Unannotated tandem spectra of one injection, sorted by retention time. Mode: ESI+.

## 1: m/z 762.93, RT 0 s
64.0902, 100% / 64.0867, 13% / 472.8441, 6% / 113.8897, 6% / 70.0926, 6% / 85.8860, 6% /
237.8512, 6%

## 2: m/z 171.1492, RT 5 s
89.0714, 100% / 72.0450, 75% / 171.1489, 71% / 83.0860, 19% / 84.0679, 5%

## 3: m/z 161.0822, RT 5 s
120.0559, 100% / 161.0822, 94% / 93.0452, 65% / 68.0501, 44% / 121.0634, 34% / 95.0608, 24% /
96.0446, 15% / 134.0711, 12% / 105.0703, 12% / 119.0858, 11% / 79.0297, 11% / 54.0345, 9% /
133.1008, 7% / 119.0606, 7% / 69.0454, 7% / 80.0504, 6% / 126.8324, 6% / 94.0964, 6% /
82.9159, 5%

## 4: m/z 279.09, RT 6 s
149.0234, 100% / 279.0933, 31% / 65.0934, 27% / 57.0706, 5% / 219.0564, 4% / 250.0352, 4% /
172.0766, 3%

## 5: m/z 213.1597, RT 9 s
88.0762, 100% / 65.0363, 31% / 65.0327, 14% / 213.1589, 8% / 166.2013, 6%

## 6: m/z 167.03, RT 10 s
149.0235, 100% / 64.7292, 55% / 107.0857, 10% / 115.9461, 6%

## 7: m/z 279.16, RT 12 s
149.0235, 100% / 106.9590, 4% / 219.0573, 4% / 143.9991, 4% / 106.0743, 4% / 130.8409, 4% /
191.1497, 4%

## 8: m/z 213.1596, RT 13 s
88.0761, 100% / 213.1599, 12% / 83.0858, 9% / 53.9748, 7% / 151.8773, 7%

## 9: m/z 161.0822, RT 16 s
161.0823, 100% / 120.0558, 88% / 93.0451, 62% / 68.0501, 44% / 121.0636, 34% / 96.0447, 31% /
119.0606, 26% / 95.0608, 18% / 79.0296, 11% / 134.0714, 10% / 69.0452, 10% / 54.0345, 9% /
111.0557, 8% / 105.0705, 5% / 66.0342, 5% / 94.0533, 5% / 58.0566, 4%

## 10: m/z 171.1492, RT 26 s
89.0713, 100% / 171.1492, 94% / 72.0450, 88% / 83.0861, 20% / 97.0645, 5%

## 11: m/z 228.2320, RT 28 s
228.2323, 100% / 65.9160, 12% / 65.9190, 8% / 83.0862, 7% / 200.9752, 7% / 111.0032, 6% /
88.8742, 6% / 65.9091, 5%

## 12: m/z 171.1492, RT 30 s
89.0715, 100% / 171.1492, 91% / 72.0450, 82% / 83.0862, 21%

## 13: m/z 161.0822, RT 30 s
161.0822, 100% / 120.0558, 88% / 93.0451, 62% / 68.0501, 36% / 95.0607, 32% / 121.0636, 29% /
96.0448, 13% / 119.0604, 12% / 119.0858, 11% / 79.0300, 10% / 134.0711, 9% / 54.0345, 8% /
67.0297, 8% / 69.0453, 6% / 118.9789, 6%

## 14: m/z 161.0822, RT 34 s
161.0825, 100% / 120.0559, 91% / 93.0452, 83% / 68.0501, 36% / 121.0636, 33% / 96.0446, 22% /
134.0717, 22% / 119.0605, 10% / 54.0346, 10% / 95.0608, 9% / 79.0299, 7% / 119.0855, 6% /
105.0699, 6% / 69.0453, 6% / 92.0498, 5% / 68.9149, 4% / 97.1095, 4% / 70.9543, 4% /
53.9357, 4%

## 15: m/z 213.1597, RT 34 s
88.0762, 100% / 65.3784, 15% / 65.3749, 13% / 213.1615, 11% / 63.4435, 6% / 201.6603, 6% /
52.8024, 5% / 77.1953, 5%

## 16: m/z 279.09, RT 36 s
149.0233, 100% / 279.0938, 19% / 57.0708, 4% / 183.2283, 3% / 172.0722, 3%

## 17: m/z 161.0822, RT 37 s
161.0824, 100% / 120.0558, 88% / 93.0452, 67% / 68.0501, 35% / 134.0713, 25% / 96.0449, 25% /
95.0609, 22% / 121.0639, 20% / 119.0609, 19% / 54.0345, 14% / 79.0295, 13% / 92.0500, 8% /
67.0298, 8% / 111.0558, 5% / 119.0858, 4% / 69.0454, 4% / 108.0558, 4% / 107.0609, 4% /
105.0453, 4% / 133.1018, 4% / 78.0344, 3% / 105.0701, 3% / 80.0502, 3% / 133.0641, 2% /
94.0405, 2%

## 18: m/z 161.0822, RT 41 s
161.0823, 100% / 120.0558, 82% / 93.0451, 67% / 68.0500, 28% / 119.0603, 20% / 96.0448, 19% /
134.0712, 19% / 121.0643, 15% / 95.0607, 11% / 79.0296, 8% / 69.0452, 7% / 105.0452, 6% /
119.0857, 6% / 111.0561, 5% / 108.0557, 5% / 133.1010, 5% / 55.9946, 5%

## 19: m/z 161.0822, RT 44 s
161.0826, 100% / 120.0559, 82% / 93.0452, 60% / 68.0501, 42% / 121.0634, 28% / 134.0712, 24% /
96.0448, 23% / 95.0607, 21% / 119.0606, 20% / 119.0858, 9% / 54.0346, 9% / 79.0295, 8% /
111.0554, 8% / 107.0607, 8% / 94.0529, 7% / 133.0648, 7% / 92.0499, 5% / 67.0295, 5% /
69.0451, 4% / 110.0602, 4%

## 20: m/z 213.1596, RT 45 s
88.0762, 100% / 213.1598, 10% / 83.0857, 7% / 162.8222, 4%

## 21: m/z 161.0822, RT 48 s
120.0558, 100% / 161.0825, 96% / 93.0452, 85% / 68.0502, 48% / 121.0637, 33% / 96.0449, 29% /
119.0605, 23% / 134.0717, 21% / 95.0608, 20% / 79.0296, 20% / 54.0344, 10% / 69.0453, 8% /
92.0499, 7% / 111.0556, 6% / 105.0703, 6% / 119.0858, 6% / 67.0297, 6% / 133.1018, 6%

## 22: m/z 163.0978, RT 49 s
54.0345, 100% / 81.0452, 89% / 122.0714, 74% / 163.0976, 68% / 136.0869, 18% / 121.0635, 10% /
95.0607, 6% / 140.0818, 6% / 123.0789, 6% / 113.9638, 5% / 82.0530, 5% / 121.0762, 4% /
146.0712, 4% / 97.0763, 3% / 55.0379, 3% / 82.0485, 2% / 68.0500, 2% / 120.0559, 2%

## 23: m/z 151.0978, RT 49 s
111.0793, 100% / 151.0976, 99% / 110.0716, 42% / 69.0453, 18% / 124.0870, 15% / 109.0767, 14% /
68.0501, 11% / 134.0712, 9% / 110.0836, 8% / 83.0608, 7% / 67.0297, 7% / 84.0561, 5% /
82.0656, 4% / 135.0916, 3% / 97.0763, 3% / 93.0452, 3% / 95.0607, 3% / 68.0331, 3% /
112.0828, 3% / 59.0610, 3% / 123.0918, 3% / 58.0658, 3% / 70.0657, 3% / 122.0714, 3% /
107.0607, 2% / 85.0765, 2%

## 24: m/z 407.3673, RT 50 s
95.0859, 100% / 109.1015, 78% / 121.1013, 58% / 123.1171, 55% / 107.0858, 53% / 135.1168, 52% /
81.0703, 49% / 161.1325, 47% / 149.1326, 41% / 203.1796, 38% / 147.1169, 36% / 189.1637, 35% /
137.1325, 35% / 119.0857, 32% / 133.1011, 31% / 93.0703, 30% / 407.3662, 27% / 69.0705, 25% /
215.1792, 25% / 175.1480, 24% / 163.1481, 23% / 105.0704, 19% / 201.1640, 19% / 217.1953, 18% /
83.0858, 18% / 269.2263, 17% / 191.1796, 16% / 145.1013, 16%

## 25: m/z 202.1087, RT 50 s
161.0821, 100% / 120.0558, 16% / 202.1085, 10% / 179.0927, 6% / 162.0874, 5% / 93.0451, 5% /
79.0295, 4% / 121.0639, 4% / 134.0712, 4% / 119.0605, 3% / 68.0501, 3% / 95.0610, 2%

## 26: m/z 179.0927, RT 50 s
137.0821, 100% / 56.0138, 54% / 97.0400, 32% / 95.0607, 29% / 179.0928, 19% / 136.0869, 10% /
110.0716, 8% / 68.0501, 6% / 138.1022, 6% / 120.0557, 6% / 138.0857, 5% / 161.0819, 4% /
162.1021, 4% / 137.1070, 3% / 112.0874, 3% / 96.0560, 3% / 69.0452, 3% / 97.0764, 3% /
111.0919, 2%

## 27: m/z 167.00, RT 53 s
157.0109, 100% / 134.9198, 91% / 142.9669, 52% / 79.0218, 50% / 61.0113, 32% / 152.9303, 21% /
139.0003, 18% / 78.0140, 17% / 143.9671, 17% / 141.0160, 16% / 116.9094, 16% / 90.9481, 14% /
115.9643, 11% / 150.9509, 11% / 114.9864, 11% / 71.9300, 9% / 72.9377, 8% / 62.9906, 8% /
88.9531, 8% / 89.9404, 7% / 62.0192, 7% / 115.9841, 6% / 117.9595, 6% / 124.9895, 6% /
83.9303, 5% / 102.9482, 5% / 123.9918, 5% / 120.0808, 5%

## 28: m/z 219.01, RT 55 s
159.0066, 100% / 192.9621, 65% / 157.0109, 60% / 134.9561, 44% / 150.9511, 30% / 61.0114, 26% /
152.9665, 13% / 158.0145, 12% / 178.9460, 11% / 200.9994, 9% / 174.9508, 9% / 219.0094, 8% /
168.9617, 8% / 140.9960, 6% / 63.0069, 5% / 139.0002, 5% / 196.9564, 4% / 62.0191, 3% /
158.9536, 3% / 65.9123, 2% / 133.9593, 2%

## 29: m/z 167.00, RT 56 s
157.0109, 100% / 134.9198, 79% / 142.9669, 43% / 79.0217, 37% / 61.0113, 31% / 139.0003, 22% /
141.0160, 17% / 116.9093, 16% / 152.9304, 16% / 143.9670, 12% / 90.9481, 12% / 78.0139, 11% /
88.9531, 9% / 72.9375, 8% / 71.9299, 8% / 150.9509, 7% / 120.0809, 7% / 114.9863, 6% /
89.9403, 5% / 62.0191, 5% / 123.0059, 5% / 121.1014, 5% / 107.0857, 5% / 62.9906, 5% /
149.0235, 4% / 115.9844, 4% / 149.0964, 4% / 102.9482, 4%

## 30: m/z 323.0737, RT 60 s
185.0420, 100% / 228.9283, 29% / 246.9395, 25% / 161.0213, 23% / 263.9423, 19% / 245.9318, 19% /
244.9720, 8% / 323.0733, 8% / 61.0113, 6% / 308.7432, 5% / 85.0282, 5% / 104.0443, 4% /
62.0192, 4% / 55.9350, 4%

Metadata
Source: Euphorbiaceae
Acquired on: Q-Exactive Plus
Preparation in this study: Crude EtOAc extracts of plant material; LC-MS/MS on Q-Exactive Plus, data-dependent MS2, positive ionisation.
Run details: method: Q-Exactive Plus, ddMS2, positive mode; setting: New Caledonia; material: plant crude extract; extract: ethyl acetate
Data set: New Caledonian Euphorbiaceae part2
